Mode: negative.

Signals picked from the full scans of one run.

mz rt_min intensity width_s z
102.945 3.03 1.7e1 7 -
183.009 3.04 1.6e1 6 -
174.878 3.04 9.6e0 3 -
611.129 3.05 1.4e1 7 -
128.928 3.07 4.1e0 3 -
132.865 3.08 1.1e1 3 -
206.967 3.09 1.2e1 5 -
408.044 3.10 4.7e1 5 -
565.061 3.10 1.8e1 6 -
170.834 3.10 6.1e0 3 -
174.880 3.11 8.2e0 3 -
145.932 3.11 6.1e0 3 -
1153.369 3.13 4.7e0 4 -
306.074 3.14 1.7e1 3 -
367.111 3.14 7.8e0 4 -
172.829 3.14 7.8e0 4 -
510.099 3.15 1.6e1 3 -
146.934 3.15 1.2e1 4 -
115.923 3.15 6.1e0 4 -
116.927 3.16 2.7e1 26 -
161.046 3.16 6.7e0 6 -
101.022 3.17 9.1e0 3 -
392.974 3.20 4.1e0 4 -
609.087 3.21 1.0e1 4 -
108.019 3.21 5.3e1 3 -
374.954 3.21 3.5e1 3 -
358.024 3.21 2.3e1 5 -
183.015 3.21 1.9e1 3 -
1297.433 3.21 1.4e1 4 -
121.029 3.21 8.1e0 6 -
132.870 3.21 8.1e0 5 -
484.144 3.22 2.4e1 3 -
385.111 3.22 2.0e1 5 -
117.052 3.22 1.8e1 3 -
135.044 3.24 1.7e1 3 -
565.023 3.24 1.4e1 5 -
134.863 3.26 9.1e0 3 -
267.086 3.28 2.3e1 3 -
832.079 3.31 1.3e1 3 -
146.936 3.31 1.1e1 4 -
103.917 3.31 1.0e1 11 -
399.086 3.31 7.0e0 3 -
137.006 3.32 4.9e1 7 -
102.948 3.33 1.9e1 7 -
174.873 3.33 5.1e0 3 -
380.040 3.37 3.5e1 2 -
784.150 3.37 3.1e1 14 -
962.131 3.39 5.7e1 4 -
429.100 3.39 4.1e1 4 -
978.104 3.39 3.3e1 3 -
991.066 3.39 1.9e1 3 -
170.831 3.39 1.9e1 2 -
913.104 3.39 1.5e1 3 -
115.923 3.40 6.1e0 5 -
274.985 3.41 5.8e1 5 -
546.973 3.41 5.6e1 5 -
481.046 3.41 4.9e1 3 -
517.974 3.41 4.8e1 5 -
597.929 3.41 3.9e1 4 -
499.962 3.41 3.2e1 5 -
703.049 3.41 1.7e1 6 -
332.010 3.41 1.5e1 3 -
547.967 3.42 3.9e1 3 -
152.895 3.42 2.8e1 4 -
543.975 3.42 2.3e1 3 -
306.984 3.42 1.7e1 4 -
537.191 3.44 5.1e1 4 -
446.095 3.44 2.4e1 4 -
785.134 3.44 1.6e1 5 -
769.190 3.45 4.3e1 2 -
116.928 3.47 3.2e1 19 -
277.125 3.48 3.5e1 2 -
102.948 3.48 2.3e1 8 -
519.161 3.48 2.2e1 3 -
115.924 3.48 7.1e0 4 -
118.991 3.48 6.1e0 5 -
478.072 3.49 7.1e0 4 -
128.929 3.49 7.1e0 6 -
112.981 3.49 6.1e0 4 -
134.866 3.51 8.1e0 6 -
103.917 3.52 1.0e1 5 -
138.056 3.53 1.1e1 3 -
229.015 3.53 4.7e0 4 -
1216.413 3.53 1.7e1 3 -
341.096 3.53 8.1e0 4 -
247.059 3.54 5.6e1 2 -
456.108 3.54 1.2e1 5 -
293.121 3.55 2.1e1 5 -
1216.929 3.55 1.2e1 6 -
134.868 3.55 1.0e1 6 -
422.030 3.55 8.1e0 3 -
642.157 3.55 7.1e0 3 -
127.873 3.55 5.1e0 4 -
178.970 3.56 9.9e0 4 -
168.836 3.56 9.1e0 5 -
115.919 3.56 4.8e0 3 -
455.086 3.57 3.8e1 10 -
496.056 3.58 5.8e1 4 -
1217.383 3.58 9.2e0 7 -
590.983 3.58 4.1e0 4 -
609.153 3.59 5.3e1 3 -
175.061 3.59 1.6e1 3 -
611.140 3.60 1.2e1 6 -
1376.961 3.61 1.8e1 4 -
463.040 3.62 1.7e1 6 -
462.041 3.64 7.1e0 5 -
229.017 3.64 8.1e0 5 -
160.889 3.64 6.1e0 5 -
102.946 3.67 2.1e1 4 -
359.146 3.68 9.1e0 4 -
479.031 3.68 6.1e0 4 -
1449.459 3.68 4.1e0 4 -
521.201 3.69 5.7e1 3 -
502.032 3.70 2.8e1 3 -
386.111 3.70 1.2e1 4 -
205.042 3.70 8.4e0 3 -
510.082 3.70 2.1e1 5 -
190.051 3.70 1.3e1 4 -
118.988 3.70 7.1e0 5 -
162.980 3.71 1.0e1 3 -
503.172 3.71 7.3e0 4 -
785.155 3.72 1.1e1 6 -
134.865 3.72 1.0e1 6 -
179.064 3.73 7.1e0 5 -
223.058 3.74 5.6e1 3 -
843.127 3.74 1.2e1 5 -
857.137 3.75 5.6e1 2 -
593.144 3.75 5.5e1 3 -
803.181 3.75 2.3e1 4 -
554.023 3.75 1.2e1 5 -
727.189 3.75 9.1e0 4 -
744.237 3.75 7.1e0 4 -
841.139 3.75 4.6e1 5 -
777.172 3.75 3.2e1 4 1
823.120 3.75 9.1e0 5 -
273.120 3.75 6.8e0 4 -
807.181 3.76 3.3e1 3 -
784.148 3.76 3.3e1 5 -
134.986 3.77 7.1e0 7 -
103.921 3.78 5.1e0 5 -
102.949 3.79 1.6e1 8 -
492.104 3.79 1.2e1 4 -
310.088 3.82 4.2e1 3 -
487.050 3.83 2.3e1 3 -
991.206 3.83 1.9e1 3 -
535.030 3.83 1.7e1 4 -
526.034 3.84 6.0e1 4 1
116.925 3.84 5.7e1 5 -
813.189 3.84 5.5e1 2 1
367.099 3.84 5.5e1 3 -
528.024 3.84 5.3e1 4 -
793.208 3.84 5.0e1 3 -
863.129 3.84 4.7e1 4 -
923.098 3.84 3.6e1 3 -
877.153 3.84 2.9e1 3 -
880.147 3.84 2.7e1 3 -
389.114 3.84 2.6e1 4 -
371.102 3.84 1.8e1 4 -
113.024 3.84 1.2e1 4 -
520.987 3.85 5.8e1 6 -
485.037 3.85 5.6e1 4 -
866.154 3.85 3.0e1 4 -
417.112 3.85 2.2e1 4 -
828.142 3.85 2.2e1 4 -
522.983 3.86 3.9e1 5 -
453.094 3.86 3.6e1 4 -
305.963 3.86 2.2e1 4 -
784.137 3.86 2.0e1 7 -
820.146 3.86 1.9e1 3 -
535.999 3.86 3.0e1 3 -
708.131 3.86 2.9e1 3 -
193.049 3.86 2.4e1 5 -
646.956 3.86 2.0e1 5 -
511.973 3.87 5.7e1 5 -
335.089 3.91 8.1e0 4 -
547.024 3.92 3.2e1 4 -
183.013 3.92 2.1e1 7 -
162.979 3.92 5.1e0 5 -
879.171 3.92 4.0e1 4 -
957.116 3.92 3.5e1 3 -
1000.183 3.92 3.2e1 2 -
944.144 3.92 2.5e1 3 -
573.964 3.92 2.1e1 3 -
172.831 3.92 1.3e1 3 -
549.969 3.92 1.2e1 4 -
862.169 3.93 5.8e1 4 -
475.046 3.93 5.5e1 3 -
877.156 3.93 4.9e1 3 -
547.988 3.93 4.7e1 4 -
527.056 3.93 3.0e1 5 -
627.936 3.93 2.8e1 3 -
537.017 3.93 2.1e1 3 -
612.956 3.93 1.6e1 3 -
483.058 3.94 6.0e1 3 -
601.920 3.94 9.1e0 3 -
650.086 3.96 6.0e1 3 -
604.092 3.97 1.1e1 7 -
115.917 3.97 1.3e1 7 -
535.006 3.97 9.1e0 3 -
769.204 3.98 4.9e1 6 -
